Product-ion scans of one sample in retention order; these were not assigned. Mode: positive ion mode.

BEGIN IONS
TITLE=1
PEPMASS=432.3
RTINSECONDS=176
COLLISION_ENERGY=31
415.2 100
END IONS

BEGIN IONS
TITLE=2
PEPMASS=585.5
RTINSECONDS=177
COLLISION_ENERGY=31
187.1 10
345.6 14
346.3 16
433.4 8
444.2 32
444.8 8
466.6 20
499.8 9
518.1 100
518.9 19
520.3 26
536.7 15
537.8 19
538.4 24
540.7 23
543.0 9
545.1 34
567.8 9
END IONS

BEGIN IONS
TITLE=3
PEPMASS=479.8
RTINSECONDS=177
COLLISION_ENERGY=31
245.0 9
259.4 4
268.3 10
282.2 5
323.7 4
328.8 5
332.2 6
337.5 19
338.3 5
346.2 68
347.3 3
416.1 9
426.8 100
449.4 5
454.6 10
458.8 10
459.5 4
469.3 8
END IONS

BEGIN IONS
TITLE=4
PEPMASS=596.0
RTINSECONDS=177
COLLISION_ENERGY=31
217.2 7
244.5 5
245.1 18
359.1 4
416.2 8
488.6 9
528.2 4
530.4 6
534.9 26
546.2 5
558.2 4
562.3 4
563.1 10
564.0 100
567.3 4
582.6 35
586.8 26
587.4 7
END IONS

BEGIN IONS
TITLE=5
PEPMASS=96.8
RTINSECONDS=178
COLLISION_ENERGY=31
55.1 45
67.1 9
69.0 89
78.2 6
79.1 100
END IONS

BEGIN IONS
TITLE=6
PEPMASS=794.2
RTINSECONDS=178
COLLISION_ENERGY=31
542.8 15
543.5 15
673.3 15
674.4 32
675.2 14
691.3 19
707.0 24
712.6 38
713.2 34
732.1 24
748.5 43
749.8 36
755.5 21
768.0 16
776.4 22
781.7 16
782.4 100
783.2 16
END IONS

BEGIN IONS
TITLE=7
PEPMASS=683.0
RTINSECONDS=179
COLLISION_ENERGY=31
235.2 54
236.1 8
263.0 42
448.9 9
493.3 14
549.7 8
568.9 100
578.3 17
605.5 46
611.2 19
612.9 15
617.1 49
657.0 8
660.4 14
661.1 12
671.5 8
673.5 22
674.3 11
END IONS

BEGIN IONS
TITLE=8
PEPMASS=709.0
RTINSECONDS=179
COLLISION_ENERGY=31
237.3 70
336.3 55
495.3 100
496.4 33
578.3 37
594.5 20
609.1 15
658.8 31
659.5 25
664.7 28
665.4 61
671.2 14
675.6 52
676.4 18
679.5 20
693.8 14
696.9 34
697.7 17
END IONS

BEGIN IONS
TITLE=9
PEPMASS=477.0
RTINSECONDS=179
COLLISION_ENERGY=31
245.0 8
259.5 4
268.2 8
282.2 6
290.7 4
329.0 4
332.1 6
337.6 16
338.4 4
346.1 56
346.8 12
416.1 10
423.3 100
424.3 4
449.3 3
450.8 9
454.9 10
466.3 10
END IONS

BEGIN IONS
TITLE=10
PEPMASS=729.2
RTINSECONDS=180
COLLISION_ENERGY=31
377.2 52
378.2 11
431.1 14
448.2 26
459.2 15
476.2 30
547.3 22
559.3 100
596.2 42
602.1 16
662.4 20
670.0 64
670.9 25
675.4 31
676.1 47
708.1 79
715.8 14
720.0 12
END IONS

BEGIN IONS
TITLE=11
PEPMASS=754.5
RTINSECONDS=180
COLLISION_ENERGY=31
460.3 10
478.2 14
559.3 84
560.2 26
577.3 22
596.1 15
602.1 13
630.3 13
648.3 12
651.1 11
669.7 11
670.3 24
699.6 13
704.2 100
705.3 13
708.1 59
739.0 15
741.4 12
END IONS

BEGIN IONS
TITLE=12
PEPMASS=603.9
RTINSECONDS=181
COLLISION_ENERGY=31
478.1 9
531.4 17
532.3 8
559.4 100
560.3 12
563.7 14
575.0 6
577.3 14
583.4 7
588.0 25
589.1 12
590.1 29
590.9 11
592.2 14
592.8 12
593.6 9
594.6 6
596.0 17
END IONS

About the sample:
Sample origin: Rattus norvegicus
MS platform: Thermo Q Exactive Orbitrap
Run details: method: positive mode, reversed phase C18-PFP; material: brain tissue; chromatography: Reversed phase; ACE Excel 2 C18-PFP (100 x 2.1mm, 2um)
Dataset: Cocaine administration and withdrawal
Repository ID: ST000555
